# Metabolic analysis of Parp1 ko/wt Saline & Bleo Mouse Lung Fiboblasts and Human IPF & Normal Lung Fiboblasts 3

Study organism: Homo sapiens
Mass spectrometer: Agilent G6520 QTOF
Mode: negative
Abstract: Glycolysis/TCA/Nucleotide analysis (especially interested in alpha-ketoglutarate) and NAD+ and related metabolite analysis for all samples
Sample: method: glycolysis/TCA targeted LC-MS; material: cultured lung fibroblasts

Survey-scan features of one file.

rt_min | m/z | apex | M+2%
17.37 | 136.933 | 8.4e2 | -
17.37 | 292.891 | 7.0e2 | -
17.37 | 856.973 | 7.0e2 | -
17.37 | 152.935 | 5.3e2 | -
17.37 | 989.014 | 4.9e2 | -
17.41 | 284.267 | 1.1e3 | -
17.41 | 281.247 | 1.0e3 | -
17.41 | 209.935 | 6.9e2 | -
17.42 | 248.045 | 7.4e2 | -
17.44 | 404.013 | 9.8e2 | -
17.44 | 364.885 | 7.6e2 | -
17.44 | 424.028 | 6.1e2 | -
17.44 | 348.064 | 5.1e2 | -
17.46 | 263.053 | 5.1e2 | -
17.47 | 488.282 | 5.3e2 | -
17.47 | 192.960 | 4.9e2 | -
17.49 | 487.282 | 9.6e2 | -
17.49 | 322.040 | 9.3e2 | -
17.49 | 336.894 | 5.4e2 | -
17.49 | 693.971 | 4.9e2 | -
17.51 | 195.027 | 5.6e2 | -
17.52 | 940.002 | 9.3e2 | -
17.52 | 364.890 | 6.4e2 | -
17.52 | 269.248 | 5.7e2 | -
17.52 | 603.963 | 5.0e2 | -
17.54 | 250.978 | 5.8e2 | -
17.54 | 274.050 | 5.7e2 | -
17.54 | 709.942 | 5.1e2 | -
17.56 | 233.923 | 1.1e3 | -
17.56 | 325.019 | 9.0e2 | -
17.57 | 285.098 | 1.1e3 | -
17.57 | 176.043 | 9.3e2 | -
17.57 | 284.269 | 8.3e2 | -
17.57 | 310.897 | 5.2e2 | -
17.59 | 227.202 | 7.9e2 | -
17.59 | 255.819 | 6.3e2 | -
17.59 | 324.035 | 6.2e2 | -
17.61 | 978.977 | 8.0e2 | -
17.61 | 155.945 | 6.2e2 | -
17.61 | 115.003 | 6.0e2 | -
17.62 | 489.280 | 5.8e2 | -
17.67 | 299.004 | 8.7e2 | -
17.67 | 208.069 | 6.2e2 | -
17.69 | 176.045 | 7.8e2 | -
17.71 | 272.877 | 5.5e2 | -
17.72 | 305.037 | 7.6e2 | -
17.72 | 156.938 | 7.0e2 | -
17.72 | 1034.989 | 5.0e2 | -
17.74 | 372.856 | 8.4e2 | -
17.74 | 311.170 | 8.4e2 | -
17.74 | 168.990 | 6.8e2 | -
17.76 | 194.943 | 1.1e3 | -
17.76 | 78.958 | 8.0e2 | -
17.76 | 175.946 | 7.3e2 | -
17.76 | 170.899 | 6.4e2 | -
17.76 | 291.080 | 6.1e2 | -
17.77 | 254.916 | 7.3e2 | -
17.77 | 1007.997 | 5.9e2 | -
17.77 | 1177.236 | 5.4e2 | -
17.77 | 313.888 | 5.3e2 | -
17.79 | 216.926 | 8.8e2 | -
17.79 | 236.908 | 7.2e2 | -
17.79 | 606.065 | 5.9e2 | -
17.79 | 304.060 | 5.8e2 | -
17.81 | 208.071 | 5.0e2 | -
17.82 | 386.032 | 9.1e2 | -
17.82 | 129.091 | 6.0e2 | -
17.82 | 307.081 | 5.4e2 | -
17.84 | 171.101 | 8.5e2 | -
17.84 | 176.982 | 7.1e2 | -
17.86 | 281.247 | 9.0e2 | -
17.86 | 307.077 | 7.6e2 | -
17.86 | 856.979 | 7.3e2 | -
17.86 | 1063.021 | 7.2e2 | -
17.86 | 253.216 | 7.0e2 | -
17.86 | 1080.004 | 6.0e2 | -
17.86 | 961.008 | 5.0e2 | -
17.87 | 235.180 | 6.8e2 | -
17.91 | 133.011 | 9.0e2 | -
17.91 | 489.279 | 5.2e2 | -
17.92 | 216.924 | 7.4e2 | -
17.92 | 435.108 | 7.0e2 | -
17.92 | 588.074 | 5.3e2 | -
17.94 | 199.170 | 5.6e2 | -
17.97 | 152.938 | 5.7e2 | -
17.99 | 209.931 | 8.6e2 | -
17.99 | 176.043 | 8.5e2 | -
17.99 | 310.896 | 7.2e2 | -
17.99 | 257.821 | 6.9e2 | -
17.99 | 325.018 | 6.4e2 | -
17.99 | 312.902 | 6.2e2 | -
17.99 | 364.888 | 5.8e2 | -
17.99 | 274.052 | 5.6e2 | -
18.01 | 235.177 | 7.0e2 | -
18.02 | 209.934 | 9.3e2 | -
18.02 | 292.888 | 7.8e2 | -
18.02 | 272.879 | 7.4e2 | -
18.02 | 255.824 | 6.0e2 | -
18.04 | 270.935 | 5.9e2 | -
18.04 | 263.050 | 5.5e2 | -
